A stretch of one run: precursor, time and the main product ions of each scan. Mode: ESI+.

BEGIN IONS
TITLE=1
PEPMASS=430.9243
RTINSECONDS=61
102.9397 13
112.0732 16
159.1187 14
159.9986 13
199.0048 13
206.0885 14
210.9570 14
224.9261 14
245.0762 12
248.0576 21
275.0274 14
288.8582 12
299.1880 19
310.3195 16
311.2946 100
311.3370 15
312.2949 40
313.2970 26
320.2458 17
322.9298 16
326.1171 13
331.2986 15
341.2436 13
347.8229 13
353.0986 15
354.1053 16
354.1428 16
354.6561 16
363.0635 12
367.4262 15
384.0838 17
389.0298 16
390.1808 13
399.1519 16
428.1789 14
429.3205 13
END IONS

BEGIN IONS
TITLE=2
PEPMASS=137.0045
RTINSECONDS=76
95.0250 5
97.9947 100
98.0961 4
98.9567 6
98.9989 7
99.0300 7
99.9919 7
105.9812 5
107.0001 82
108.9975 6
109.0121 5
114.9850 12
116.0047 49
116.9137 6
116.9339 6
117.1161 5
119.9725 4
121.0919 5
134.9807 6
END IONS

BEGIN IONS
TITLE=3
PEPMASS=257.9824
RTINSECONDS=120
70.9931 8
101.9487 8
106.0874 9
117.0880 9
134.9575 23
154.0188 10
155.1422 9
162.9730 7
168.9545 11
170.0142 7
178.9067 9
178.9468 100
179.0633 8
179.9629 43
180.1814 8
181.0480 7
181.0744 8
181.9549 7
183.0217 7
196.0707 9
196.9583 7
196.9886 8
197.9787 12
199.9692 8
207.1711 12
211.2059 7
214.9418 12
218.9726 8
219.1052 15
226.1787 7
231.1686 8
238.9401 9
244.1458 10
246.0152 7
256.2677 23
257.9798 8
END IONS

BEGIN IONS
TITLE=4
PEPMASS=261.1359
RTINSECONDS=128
105.9441 31
134.9484 47
137.0000 42
157.9688 33
160.9091 34
162.1435 37
162.9301 42
162.9706 76
164.9687 35
178.9487 53
179.9630 100
180.9450 34
182.9546 32
182.9761 41
183.0345 32
183.9520 36
191.0125 31
191.9733 37
196.0598 53
197.0616 38
197.9874 32
199.0755 31
201.0093 38
202.0406 35
204.9620 36
206.9213 36
207.9102 37
215.8681 45
219.0967 34
229.1249 31
231.1629 52
232.0807 36
237.9521 37
244.2114 31
257.1584 38
259.1317 36
END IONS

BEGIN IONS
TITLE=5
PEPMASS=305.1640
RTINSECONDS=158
74.9973 85
132.9995 92
137.0978 63
185.0441 60
191.0289 100
196.1127 63
205.8776 72
218.1931 60
226.0126 73
234.9394 72
264.9691 75
287.1195 70
303.1295 58
END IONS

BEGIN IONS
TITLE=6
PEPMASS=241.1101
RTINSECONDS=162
97.0651 5
110.0619 5
125.0561 5
128.0608 4
134.9806 4
140.9579 5
143.1071 6
146.1008 4
147.0767 4
149.0772 4
149.0966 4
159.9660 4
162.0216 5
162.9748 100
163.0747 5
163.9741 9
164.9660 5
166.9993 4
170.1180 4
180.9865 17
182.9813 5
184.0921 12
189.1436 5
195.1772 5
196.0707 6
197.0808 4
198.0768 5
199.0639 4
204.0794 6
209.0853 10
210.1168 6
223.1349 4
224.0466 4
225.1055 5
227.1315 5
239.1924 5
END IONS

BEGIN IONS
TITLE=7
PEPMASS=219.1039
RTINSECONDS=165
115.0760 20
122.0566 11
129.9758 6
134.9577 19
137.0537 7
139.0014 6
140.0028 6
140.9511 6
140.9915 6
144.0587 6
145.0990 8
153.0254 6
157.0949 6
162.9749 12
163.1086 13
164.1085 6
164.9663 8
167.0712 9
167.9397 7
168.0739 7
176.9346 6
178.0642 9
178.0987 7
178.9124 6
178.9450 15
184.0466 6
187.0695 6
191.1419 6
194.8580 7
196.9589 10
201.0631 13
203.0406 7
205.0534 7
209.0742 7
217.1024 39
219.1008 100
END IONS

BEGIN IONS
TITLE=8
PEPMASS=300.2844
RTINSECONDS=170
109.0995 34
119.0866 29
134.0760 39
140.1435 58
140.1696 37
141.1483 36
162.9751 31
163.9938 31
200.0146 33
200.0512 32
208.1687 39
212.0430 31
220.0993 31
221.0099 32
221.1223 34
222.9997 31
223.1275 34
224.0173 33
225.0103 33
225.0730 32
235.1650 100
241.0247 32
244.0934 34
247.0536 38
252.1216 37
257.1553 31
257.2501 40
258.0562 37
263.7313 74
264.7426 37
270.0604 30
275.2164 36
277.0718 34
298.1364 41
END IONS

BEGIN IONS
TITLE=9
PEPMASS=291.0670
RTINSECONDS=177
68.9058 16
134.9807 18
145.0204 19
147.0648 17
151.0937 18
154.0437 19
157.0995 17
158.0538 17
159.1190 17
160.1349 100
161.1439 20
176.0117 21
182.0780 17
192.1528 19
207.0959 17
211.1135 19
212.0689 17
214.1046 17
216.1395 20
220.0964 19
229.0735 18
231.1022 18
236.0541 17
236.0755 18
250.0473 25
250.0777 20
253.1324 27
263.0288 19
266.0847 17
273.1429 27
273.2195 21
275.0808 20
275.1136 18
280.0211 17
289.1310 25
289.1820 30
END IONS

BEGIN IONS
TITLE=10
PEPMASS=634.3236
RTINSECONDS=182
184.0972 3
224.0485 3
226.0483 2
244.1328 7
264.1577 3
280.1096 7
282.1074 2
332.1629 3
548.2976 5
616.3007 100
617.3031 33
618.2971 31
619.3017 10
END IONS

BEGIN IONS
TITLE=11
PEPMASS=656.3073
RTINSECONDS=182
142.0459 68
143.1022 34
147.0503 55
177.0191 35
181.0669 35
188.0369 37
211.0470 41
211.0730 41
249.1062 41
264.0562 34
265.1278 44
281.1213 37
299.1955 44
316.1638 37
322.0905 34
323.1487 38
325.1412 91
326.1487 44
327.1477 100
332.1911 35
336.1896 49
356.1013 34
366.1234 38
427.2002 41
433.2260 35
441.2465 36
457.1483 34
465.2605 38
479.1978 50
488.2955 41
517.0241 34
535.2557 63
582.1000 38
620.3060 66
620.7115 44
622.3192 34
END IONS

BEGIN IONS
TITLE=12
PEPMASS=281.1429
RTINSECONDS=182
97.9910 41
104.0190 48
105.0670 41
110.0682 47
111.0413 51
128.0586 41
135.1172 39
144.0561 40
144.0943 50
151.0448 48
153.0966 45
159.1140 39
176.0566 45
177.0853 39
187.1101 43
195.0606 53
197.0280 40
199.1512 39
203.1453 38
209.1172 64
210.0449 44
210.0853 48
216.0698 50
227.1378 43
229.0645 52
235.1224 50
243.9035 46
245.1546 42
261.1504 47
263.1244 55
263.1615 100
263.1999 50
266.1788 45
279.0900 39
279.1554 42
279.2005 58
END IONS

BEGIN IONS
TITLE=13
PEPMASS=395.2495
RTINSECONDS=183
111.0476 31
115.0576 30
115.9924 29
121.0843 25
131.0861 46
132.9926 25
139.0294 29
153.0966 30
155.0854 26
157.0408 100
157.0995 29
158.0463 26
159.1183 29
165.0487 33
171.1087 25
174.1183 26
177.0271 24
191.0344 26
197.0978 25
198.0671 65
203.1198 28
206.9728 27
208.0737 25
208.0967 27
215.1493 27
225.0340 25
229.1591 30
239.0388 25
289.0787 25
307.0807 26
320.1147 28
343.2178 31
348.1000 62
349.1723 27
366.1122 96
393.2220 53
END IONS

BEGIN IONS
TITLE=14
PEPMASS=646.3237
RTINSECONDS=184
116.0718 8
124.0390 9
125.0207 8
130.0672 9
160.0846 8
184.0964 13
185.0983 9
200.0652 7
203.0347 9
218.1522 7
226.1252 9
226.1790 7
230.0446 8
233.1582 8
254.1314 8
257.9122 8
276.1588 12
277.1611 8
280.1019 11
282.1083 9
293.0992 8
294.1657 8
313.1102 9
327.1540 14
402.1048 8
402.1327 7
404.1050 12
477.2559 18
567.2103 8
582.7823 8
596.2703 8
608.1910 7
628.2979 100
629.3022 41
630.2994 37
631.2977 13
END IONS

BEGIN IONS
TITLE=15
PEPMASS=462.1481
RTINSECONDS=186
95.0503 12
120.0804 18
157.0421 26
162.0946 14
193.0347 17
198.0678 100
200.0671 24
201.0722 20
236.0695 13
238.0562 15
245.1267 12
259.1602 17
291.0893 15
301.0540 12
311.1095 14
364.1367 16
375.2188 21
384.1096 18
408.1519 17
412.1057 17
412.2807 20
422.1145 13
425.1235 13
426.1676 19
427.0821 19
430.1093 55
430.2943 17
431.1094 32
432.1076 38
433.1100 15
442.1050 22
444.1284 58
445.1283 34
445.1992 16
446.1286 30
460.1215 62
END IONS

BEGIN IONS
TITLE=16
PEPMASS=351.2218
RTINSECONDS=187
69.0083 45
109.1036 46
119.0931 48
134.0413 45
136.9767 57
145.0959 47
149.0628 47
151.0766 54
154.9863 51
156.1107 41
159.1090 47
164.0752 54
171.0931 52
182.0539 61
185.0468 54
207.1074 44
230.1322 45
234.1439 44
240.0584 53
247.1594 52
271.1275 54
273.1895 45
274.0849 43
274.2167 44
277.0915 61
283.0568 44
296.1841 45
307.0891 48
307.2007 43
308.1468 46
313.1736 43
331.1872 59
333.2236 46
334.2256 49
349.1281 48
349.1917 100
END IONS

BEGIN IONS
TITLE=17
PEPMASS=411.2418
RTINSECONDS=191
137.0629 51
158.0439 30
182.1129 43
186.0728 34
213.1020 35
225.1087 39
230.1382 33
231.0993 30
253.1000 32
263.1257 30
272.0951 31
275.0644 30
279.1585 53
296.1943 34
307.1921 44
321.0682 43
323.0628 38
331.1853 61
335.2271 42
347.1040 30
365.1926 79
369.1754 35
371.1867 32
373.1449 30
375.2084 31
376.2152 53
378.1192 38
380.0972 85
381.1649 37
382.1035 56
384.0886 41
390.1585 34
393.1614 47
396.1168 40
409.1220 49
409.2180 100
END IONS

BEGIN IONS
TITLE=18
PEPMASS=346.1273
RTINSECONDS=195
109.0995 56
120.0920 29
134.1795 30
155.0209 34
155.1061 47
156.0584 48
164.2051 30
166.0850 29
179.0692 30
181.1258 37
189.0872 43
198.0881 35
202.1083 30
221.0968 37
240.2313 57
259.0511 30
262.0948 35
264.1661 33
267.1083 64
270.1399 41
271.0716 42
275.1533 32
278.0296 30
285.1125 37
286.1511 47
287.1006 32
298.3112 30
305.1364 100
311.1584 36
312.1321 38
328.1530 52
329.1670 39
333.1202 30
344.0823 35
344.1630 47
344.2165 33
END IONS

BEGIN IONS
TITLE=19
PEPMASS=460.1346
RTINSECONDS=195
98.9646 38
105.0690 47
112.9537 38
118.0614 70
136.0534 47
171.0565 42
174.0996 39
175.1071 38
180.0052 39
188.1077 38
198.0460 49
213.0118 63
214.0005 48
215.1287 42
216.0785 39
216.0990 40
218.0813 40
238.0912 50
260.0707 52
281.0911 50
369.0691 42
384.0649 40
388.1634 40
398.3100 39
400.0936 46
410.1218 51
422.1237 58
424.1568 100
425.1251 39
426.0793 59
440.0829 46
440.1307 42
441.1186 55
442.1144 62
444.1135 54
458.1060 86
END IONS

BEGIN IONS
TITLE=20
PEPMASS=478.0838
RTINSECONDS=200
124.9918 6
154.0773 5
178.0828 5
190.1306 5
225.0253 5
231.9050 5
263.0688 5
302.0986 6
324.0368 5
329.1225 5
351.1862 5
355.1483 6
358.2155 5
359.1099 10
384.1045 7
386.0573 6
388.6935 5
397.2071 16
398.2054 7
399.1888 8
400.2593 6
404.1052 5
416.0933 5
418.0950 5
423.1010 5
426.1358 6
440.0964 5
444.1102 8
446.1686 5
456.7275 5
458.0683 7
475.1595 7
475.2404 10
476.0763 100
476.1987 6
476.3033 6
END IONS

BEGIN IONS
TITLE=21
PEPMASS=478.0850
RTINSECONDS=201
163.0365 4
163.1127 5
196.0595 5
199.0751 4
209.0445 4
210.1167 5
221.0360 4
283.1568 4
294.1218 5
296.0818 4
300.0425 4
343.6673 4
368.7209 5
370.1553 4
371.1921 4
380.2944 4
392.1414 4
402.0952 4
408.1127 4
410.1174 5
416.0931 5
419.0912 4
434.0289 5
436.0887 4
438.6535 4
446.1078 6
459.2134 4
459.2747 4
471.7085 4
475.1772 4
475.2111 5
475.2528 4
476.0777 100
476.2357 5
476.2645 4
476.3035 5
END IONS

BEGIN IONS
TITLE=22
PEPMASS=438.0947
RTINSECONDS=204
105.0677 9
136.0747 15
141.0528 14
161.0625 15
170.0812 12
171.0812 12
171.1192 10
178.0854 16
208.0479 12
209.0499 12
210.0412 14
212.0920 34
216.0817 10
238.0743 17
240.0721 14
273.0792 10
285.0819 13
311.0448 10
313.0765 26
314.0787 10
315.0754 9
319.0876 16
336.1095 11
345.0505 14
345.1038 14
349.0730 17
360.1055 10
388.1131 12
390.1055 12
404.0967 24
406.1188 63
407.1146 11
408.1127 34
410.1088 20
435.1083 12
436.0997 100
END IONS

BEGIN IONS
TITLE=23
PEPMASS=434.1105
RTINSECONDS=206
93.0678 6
105.0695 8
139.0298 9
140.0378 6
141.0460 11
146.9729 8
153.1284 6
202.0940 7
205.0482 9
206.0505 55
207.0555 19
208.0466 26
210.0431 7
212.0898 16
263.0349 6
277.2137 6
289.0656 7
309.0720 9
311.0634 6
339.0891 6
347.0849 6
396.1274 10
398.0930 8
398.1215 9
400.1112 8
401.0990 6
402.0850 10
404.0999 12
406.1141 10
414.0349 8
416.0400 6
416.0950 7
417.0776 6
431.2693 8
432.1021 100
432.2522 6
END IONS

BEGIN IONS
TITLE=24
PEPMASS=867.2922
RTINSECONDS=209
306.1693 2
328.0510 2
364.0969 2
408.1546 28
409.1571 10
410.1508 9
419.2453 2
433.3021 2
440.1007 7
441.1052 3
442.1000 5
444.1329 100
444.9041 2
445.1365 26
446.1280 66
447.1327 14
448.1272 18
448.1784 3
448.9560 2
449.1341 3
451.1853 2
516.0702 2
599.1499 2
655.6469 2
END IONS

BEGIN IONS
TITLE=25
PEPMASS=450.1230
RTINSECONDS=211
105.0692 10
113.0152 8
115.0321 7
133.1029 6
139.0343 6
141.0501 13
143.0857 6
145.0206 7
191.1446 6
201.0461 6
215.0648 6
220.0641 17
221.0685 6
222.0654 29
223.0651 9
224.0576 5
234.0527 6
245.0645 5
251.1272 5
259.0418 6
275.2038 9
292.2074 6
296.2014 7
304.0244 7
317.0813 6
347.2118 6
365.1343 6
370.6772 7
398.2034 6
403.2032 6
433.0494 6
447.1257 32
447.1950 7
447.2749 7
448.0287 7
448.1189 100
END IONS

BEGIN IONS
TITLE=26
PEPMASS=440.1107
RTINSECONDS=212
119.0496 32
136.0743 72
154.0873 61
173.0590 39
201.1278 37
229.0525 56
259.0801 31
267.0271 39
275.2112 42
281.1380 32
311.0618 98
313.0761 59
315.0701 55
331.0869 40
345.0964 37
347.0706 31
347.0989 44
361.1329 37
364.1395 35
372.1153 40
392.1352 33
393.1270 31
393.2188 43
402.1128 37
404.0994 100
405.1526 44
406.0953 41
408.0799 41
408.1611 76
410.0992 31
420.0677 45
422.1501 68
424.1450 96
437.2352 36
438.0618 33
438.1142 36
END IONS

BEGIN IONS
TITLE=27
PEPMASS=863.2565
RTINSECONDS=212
408.1550 24
409.1606 6
410.1517 3
440.1007 13
441.1021 3
442.1028 11
443.1066 5
444.1320 100
445.1346 19
446.1297 39
447.1336 7
448.1292 3
END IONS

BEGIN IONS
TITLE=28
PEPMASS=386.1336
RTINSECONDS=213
104.9037 30
116.0587 40
123.9258 28
148.0655 32
160.0894 40
165.1372 36
166.0843 54
167.0841 36
168.0904 27
191.0708 34
198.0665 29
199.0695 39
201.0710 32
230.9587 37
251.0572 38
263.1156 29
285.1415 35
289.0936 76
295.0279 32
297.0233 28
302.0281 27
305.0934 27
308.9758 81
309.1988 38
325.0866 33
326.9913 36
339.0855 29
343.1528 45
345.1262 38
350.1474 73
354.0687 51
356.0628 80
358.0969 29
383.1028 28
383.2420 37
384.1089 100
END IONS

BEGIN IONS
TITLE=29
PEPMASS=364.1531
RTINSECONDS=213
97.0631 11
120.0854 11
123.1471 12
137.0603 11
149.0941 11
155.0678 12
205.0500 12
214.0469 11
220.0961 14
221.1159 11
230.0533 12
236.0875 11
236.8618 15
240.1598 11
242.0697 12
257.1963 13
264.0936 29
266.0872 17
268.0836 13
279.1555 11
281.0709 12
285.0824 19
286.1568 11
286.3102 11
287.0786 16
287.2236 12
303.0865 12
320.0997 23
322.1326 81
323.1353 15
324.1293 54
325.1383 12
338.1430 25
344.1124 12
362.1239 24
364.1480 100
END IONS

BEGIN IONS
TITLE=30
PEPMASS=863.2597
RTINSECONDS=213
408.1550 28
409.1591 5
410.1544 7
411.1605 2
440.1006 23
441.1109 5
442.1076 16
443.1094 5
444.1318 100
445.1314 16
446.1276 50
447.1285 8
448.1291 6
481.1220 2
END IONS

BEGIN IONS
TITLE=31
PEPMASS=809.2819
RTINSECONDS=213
154.0286 5
178.9732 6
202.1336 5
228.1164 8
271.1074 5
333.1962 6
341.1740 5
350.1439 15
352.1462 9
354.1543 6
361.2155 6
362.3247 6
384.0939 5
386.1262 33
388.1224 19
389.1336 5
389.2382 5
390.1288 6
392.1256 9
408.1555 31
409.1530 7
410.1524 18
419.2606 5
423.1123 5
440.0993 10
440.1429 8
441.0982 6
442.0975 28
443.1098 9
444.1307 100
445.1347 14
446.1282 75
447.1340 17
448.1346 15
468.1406 7
674.3832 7
END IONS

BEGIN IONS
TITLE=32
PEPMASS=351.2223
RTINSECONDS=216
105.0343 5
124.9760 6
127.9010 4
134.9876 5
162.0648 7
179.1048 5
180.0907 5
189.0836 6
193.1172 17
194.1297 5
195.1009 7
205.1591 9
207.0986 17
213.0437 5
222.1235 35
229.1548 4
235.1318 18
237.1116 5
247.1331 7
256.2717 5
263.1589 14
264.1704 32
265.1702 7
273.1991 5
275.1291 6
304.1037 6
305.1132 6
305.1736 100
306.1187 6
306.1756 18
313.1649 5
318.6705 5
331.1854 5
333.2022 35
334.2050 7
349.1953 39
END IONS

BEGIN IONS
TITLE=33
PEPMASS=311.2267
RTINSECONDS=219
60.0802 25
91.0553 26
101.0026 28
105.0732 25
126.1135 32
134.9809 26
137.1398 28
152.9441 32
161.1314 25
170.9552 48
175.1100 28
176.1280 31
177.0537 29
187.9197 33
205.0562 36
212.1067 25
223.1007 25
223.1423 36
230.9633 48
231.1721 31
233.1979 64
235.1318 25
239.0790 25
247.0594 31
248.2276 28
249.0530 27
267.0630 25
274.1872 27
275.2014 40
276.1975 28
289.0722 26
291.1974 26
293.2092 100
298.0298 26
309.1667 44
309.2310 26
END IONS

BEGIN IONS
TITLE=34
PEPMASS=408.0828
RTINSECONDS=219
128.0678 47
141.9642 53
151.1085 57
155.0905 57
156.0412 57
159.0439 58
177.0669 68
184.0925 57
185.1119 56
194.0392 49
196.1017 61
196.9918 49
227.0510 51
238.0676 59
275.0546 81
275.1471 54
286.0583 61
287.1230 53
290.9397 72
291.1332 47
291.2011 100
296.1549 61
307.1730 61
309.1680 53
310.2327 58
330.1703 59
332.0717 53
340.1021 61
344.1109 62
364.1386 59
367.1985 63
377.1280 48
380.1245 49
398.0921 62
405.2359 80
406.2582 65
END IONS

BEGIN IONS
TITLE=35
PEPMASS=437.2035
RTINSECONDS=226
94.0668 36
105.0691 41
154.0387 36
173.0724 38
196.0573 63
198.0591 47
199.0758 38
210.1232 49
250.0279 41
255.0948 64
278.0237 45
326.0938 38
330.0260 51
349.0688 40
350.1107 42
352.0924 49
358.0538 45
360.1168 63
370.1145 47
384.0229 42
384.1161 42
386.0284 78
388.0555 66
390.0703 51
394.2263 41
396.1044 47
400.1032 56
402.1007 57
418.0634 51
418.0746 45
420.0863 100
421.0940 77
422.0823 49
434.0777 61
434.1151 57
435.0846 52
END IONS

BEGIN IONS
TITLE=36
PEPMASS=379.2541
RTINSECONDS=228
129.0702 65
131.0832 23
141.0409 21
142.0828 24
153.0746 43
156.0564 23
168.0868 24
169.0998 26
173.0984 22
179.1467 25
188.0071 21
189.0510 22
195.0987 36
195.1180 42
214.1301 25
230.0961 27
240.0833 24
249.7917 21
253.0200 22
261.0381 22
266.0948 24
282.1671 27
284.1068 24
305.1742 26
317.2019 22
318.8878 26
326.1047 72
327.1052 36
328.1057 50
329.1325 24
332.1544 22
334.1205 25
350.1180 23
362.0853 29
370.8115 21
377.2357 100
END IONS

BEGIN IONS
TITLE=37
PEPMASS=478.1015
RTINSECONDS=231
136.0773 9
143.0856 9
176.0831 8
206.0348 8
221.0631 8
244.1089 9
250.9158 7
265.0599 10
285.8732 8
296.0711 10
312.0617 9
315.0537 7
321.1432 13
339.1485 9
347.1449 8
378.1597 8
400.2400 8
401.2393 8
410.1009 8
414.1166 11
425.0600 8
428.1018 9
440.2523 8
442.0319 8
442.1152 100
443.1202 11
444.1133 50
445.1127 12
446.1127 19
458.0622 8
460.1833 9
469.1152 9
471.1521 9
476.0812 8
476.1150 9
476.2157 8
END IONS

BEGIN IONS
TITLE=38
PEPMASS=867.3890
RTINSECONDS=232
129.9848 8
235.1378 7
327.1215 9
352.7108 8
368.0112 8
385.1348 8
389.2115 8
399.0656 7
406.0335 8
408.2060 8
416.8768 8
432.1427 8
437.1948 33
442.1125 20
443.1182 7
444.1180 18
444.5095 9
451.2063 10
453.1675 100
454.1747 42
454.2426 7
455.1688 23
455.2038 9
456.1151 7
456.1649 15
464.0124 7
473.3145 7
474.0726 7
478.0970 31
479.0879 12
480.0986 16
481.0793 17
534.1663 9
609.8218 8
686.1001 7
864.3293 7
END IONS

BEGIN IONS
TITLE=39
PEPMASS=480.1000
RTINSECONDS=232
103.0430 6
166.0851 6
177.0033 5
178.9521 7
183.0327 7
207.0759 5
220.0728 6
234.0708 5
258.1135 5
311.8717 6
322.1477 6
334.0546 6
350.1102 6
352.1261 6
365.1189 6
371.3785 6
372.8758 6
378.1285 6
387.1605 6
396.2436 6
399.2115 10
402.0488 7
402.2045 6
410.0818 5
412.1086 6
426.2793 5
426.5136 6
442.1171 69
443.1184 23
444.1171 47
445.1213 17
446.1064 10
447.1168 7
464.3592 7
477.2820 7
478.0940 100
END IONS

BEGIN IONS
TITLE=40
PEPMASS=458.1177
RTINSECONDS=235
136.0791 33
154.0886 32
155.0891 21
157.0403 27
183.0757 14
196.0969 41
197.0979 32
229.1188 20
231.0885 13
281.1180 14
326.0912 13
329.0793 28
331.0666 13
337.0530 16
349.0337 13
365.0508 54
367.0428 47
370.0924 12
378.1165 12
382.0789 22
383.0611 14
384.0801 14
384.1120 17
388.1111 20
414.0993 30
415.1044 20
416.0902 22
417.1055 12
418.0921 14
424.0880 99
425.0917 30
426.0800 100
427.0818 14
428.0809 21
456.0615 15
456.1128 60
END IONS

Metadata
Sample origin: Cyanobacteria
Instrument: maXis
Preparation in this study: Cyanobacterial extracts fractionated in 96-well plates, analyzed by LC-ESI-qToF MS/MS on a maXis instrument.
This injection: method: LC-ESI-qToF MS/MS, maXis
Data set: Cyanobacteria
